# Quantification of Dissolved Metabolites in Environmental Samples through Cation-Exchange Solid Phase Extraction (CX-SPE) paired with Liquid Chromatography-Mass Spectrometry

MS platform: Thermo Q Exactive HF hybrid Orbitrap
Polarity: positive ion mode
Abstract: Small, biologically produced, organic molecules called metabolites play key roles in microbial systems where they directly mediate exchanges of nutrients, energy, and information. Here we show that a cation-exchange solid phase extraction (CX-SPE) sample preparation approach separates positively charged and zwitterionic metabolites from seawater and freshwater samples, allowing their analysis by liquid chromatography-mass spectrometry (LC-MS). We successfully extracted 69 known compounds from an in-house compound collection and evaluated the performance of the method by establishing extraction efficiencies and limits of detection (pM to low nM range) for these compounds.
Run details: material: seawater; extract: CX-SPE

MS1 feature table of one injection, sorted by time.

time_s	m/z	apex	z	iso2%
363	505.121	3.2e4	-	-
363	352.162	2.8e4	-	-
363	139.098	2.8e4	-	-
363	170.118	2.8e4	-	-
363	268.155	2.3e4	-	-
363	163.087	2.0e4	-	-
363	532.439	1.9e4	-	-
364	336.147	5.4e4	-	-
364	345.181	3.6e4	-	-
364	313.143	3.5e4	-	-
364	226.122	3.3e4	-	-
364	144.927	2.9e4	-	-
364	179.118	2.9e4	-	-
364	154.098	2.5e4	-	-
364	252.137	1.9e4	-	-
365	163.056	7.1e4	-	-
365	492.324	5.7e4	-	-
365	227.236	3.9e4	-	-
365	156.102	2.8e4	-	-
365	113.079	2.3e4	-	-
365	105.034	1.7e4	-	-
366	503.124	7.1e4	-	-
366	119.069	7.0e4	-	-
366	140.639	6.0e4	-	-
366	141.511	5.9e4	-	-
366	201.131	4.5e4	-	-
366	211.294	3.6e4	-	-
366	140.950	3.5e4	-	-
366	344.228	3.1e4	-	-
366	366.211	2.7e4	-	-
366	82.945	2.6e4	-	-
366	152.071	2.5e4	-	-
366	210.185	2.0e4	-	-
366	127.050	2.0e4	-	-
366	211.108	1.9e4	-	-
367	340.123	4.0e4	-	-
367	475.297	3.1e4	-	-
367	91.042	2.8e4	-	-
367	222.113	2.8e4	-	-
367	115.095	2.1e4	-	-
367	240.232	1.8e4	-	-
368	98.060	2.8e4	-	-
368	84.058	2.0e4	-	-
368	94.053	1.9e4	-	-
369	343.295	6.1e4	-	-
369	504.124	3.1e4	-	-
369	114.066	2.6e4	-	-
369	452.321	2.5e4	-	-
370	204.125	1.7e4	-	-
371	164.107	2.4e4	-	-
371	215.088	2.4e4	-	-
371	399.972	2.3e4	-	-
371	175.098	2.2e4	-	-
371	140.071	1.9e4	-	-
372	371.092	2.3e4	-	-
372	97.065	2.3e4	-	-
372	406.057	1.7e4	-	-
373	162.055	3.3e4	-	-
373	298.176	2.3e4	-	-
373	401.207	2.1e4	-	-
373	302.139	1.9e4	-	-
373	328.202	1.8e4	-	-
373	370.186	1.8e4	-	-
373	316.175	1.8e4	-	-
373	245.096	1.5e4	-	-
374	131.082	4.2e4	-	-
374	550.709	3.9e4	-	-
374	143.118	2.6e4	-	-
374	251.223	2.4e4	-	-
374	324.077	2.1e4	-	-
374	421.173	1.6e4	-	-
374	524.216	1.5e4	-	-
375	158.118	2.3e4	-	-
375	540.535	2.0e4	-	-
375	294.134	2.0e4	-	-
375	167.118	1.6e4	-	-
376	149.014	2.2e4	-	-
376	105.034	1.8e4	-	-
376	82.066	1.4e4	-	-
377	225.033	5.1e4	-	-
377	218.211	2.7e4	-	-
377	512.504	2.0e4	-	-
377	255.207	1.9e4	-	-
377	126.055	1.8e4	-	-
378	136.076	1.9e4	-	-
378	163.123	1.9e4	-	-
378	371.327	1.8e4	-	-
378	137.082	1.6e4	-	-
379	224.100	2.6e4	-	-
379	84.045	2.4e4	-	-
379	115.123	2.1e4	-	-
380	112.062	2.7e4	-	-
380	109.102	2.2e4	-	-
380	369.101	2.0e4	-	-
380	164.093	1.9e4	-	-
380	358.234	1.9e4	-	-
380	156.138	1.6e4	-	-
380	297.192	1.4e4	-	-
380	256.264	1.4e4	-	-
380	370.234	1.3e4	-	-
